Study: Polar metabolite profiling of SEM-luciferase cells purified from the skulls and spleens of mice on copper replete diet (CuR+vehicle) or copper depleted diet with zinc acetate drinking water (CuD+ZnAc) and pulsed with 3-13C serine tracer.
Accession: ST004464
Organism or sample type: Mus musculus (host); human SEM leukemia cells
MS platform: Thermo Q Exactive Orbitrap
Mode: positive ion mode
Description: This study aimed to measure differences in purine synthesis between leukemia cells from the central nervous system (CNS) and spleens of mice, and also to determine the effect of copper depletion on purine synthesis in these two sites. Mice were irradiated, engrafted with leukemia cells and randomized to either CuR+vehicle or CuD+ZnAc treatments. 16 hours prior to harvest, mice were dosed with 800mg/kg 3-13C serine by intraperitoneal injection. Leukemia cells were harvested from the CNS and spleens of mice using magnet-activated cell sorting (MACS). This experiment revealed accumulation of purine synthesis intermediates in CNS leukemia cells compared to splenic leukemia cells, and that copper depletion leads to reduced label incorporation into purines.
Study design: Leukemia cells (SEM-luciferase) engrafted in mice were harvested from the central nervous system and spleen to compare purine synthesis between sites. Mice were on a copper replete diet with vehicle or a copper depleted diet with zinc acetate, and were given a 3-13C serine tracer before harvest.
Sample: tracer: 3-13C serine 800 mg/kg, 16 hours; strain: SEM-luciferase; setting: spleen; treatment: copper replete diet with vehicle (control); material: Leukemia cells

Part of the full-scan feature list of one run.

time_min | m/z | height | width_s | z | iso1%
4.52 | 752.484 | 2.6e5 | 34 | - | -
4.52 | 194.117 | 1.9e5 | 30 | - | -
4.52 | 192.159 | 1.9e5 | 28 | - | -
4.52 | 242.171 | 1.7e5 | 30 | - | -
4.52 | 239.098 | 1.3e5 | 11 | - | -
4.52 | 90.066 | 1.3e5 | 24 | - | -
4.52 | 149.063 | 1.3e5 | 26 | - | -
4.52 | 90.659 | 1.3e5 | 7 | - | -
4.52 | 90.657 | 1.2e5 | 14 | - | -
4.54 | 461.181 | 2.0e5 | 14 | - | -
4.54 | 472.246 | 1.8e5 | 17 | - | -
4.54 | 191.142 | 1.4e5 | 13 | - | -
4.54 | 290.231 | 1.3e5 | 11 | - | -
4.54 | 736.542 | 1.2e5 | 8 | - | -
4.56 | 98.071 | 1.3e6 | 8 | - | -
4.56 | 119.084 | 8.8e5 | 6 | - | -
4.56 | 227.136 | 2.7e5 | 38 | - | -
4.56 | 267.076 | 2.3e5 | 61 | - | -
4.56 | 129.065 | 2.2e5 | 14 | - | -
4.56 | 571.993 | 2.0e5 | 7 | - | -
4.56 | 91.713 | 1.7e5 | 57 | - | -
4.56 | 814.656 | 1.5e5 | 9 | - | -
4.56 | 142.086 | 1.4e5 | 23 | - | -
4.56 | 332.317 | 1.3e5 | 7 | - | -
4.58 | 207.015 | 2.6e5 | 37 | - | -
4.60 | 118.051 | 9.4e5 | 8 | - | -
4.60 | 194.084 | 7.9e5 | 18 | - | -
4.60 | 131.081 | 3.6e5 | 47 | - | -
4.60 | 830.427 | 3.5e5 | 33 | 1 | 49
4.60 | 177.057 | 3.4e5 | 17 | - | -
4.60 | 155.106 | 2.3e5 | 23 | - | -
4.60 | 193.001 | 2.0e5 | 22 | - | -
4.60 | 251.179 | 2.0e5 | 53 | - | -
4.60 | 512.383 | 1.9e5 | 47 | - | -
4.60 | 846.414 | 1.8e5 | 7 | - | -
4.60 | 796.510 | 1.7e5 | 70 | - | -
4.60 | 230.091 | 1.5e5 | 7 | - | -
4.62 | 560.012 | 8.0e5 | 19 | 1 | 27
4.62 | 132.096 | 3.4e5 | 10 | - | -
4.62 | 193.154 | 2.9e5 | 10 | - | -
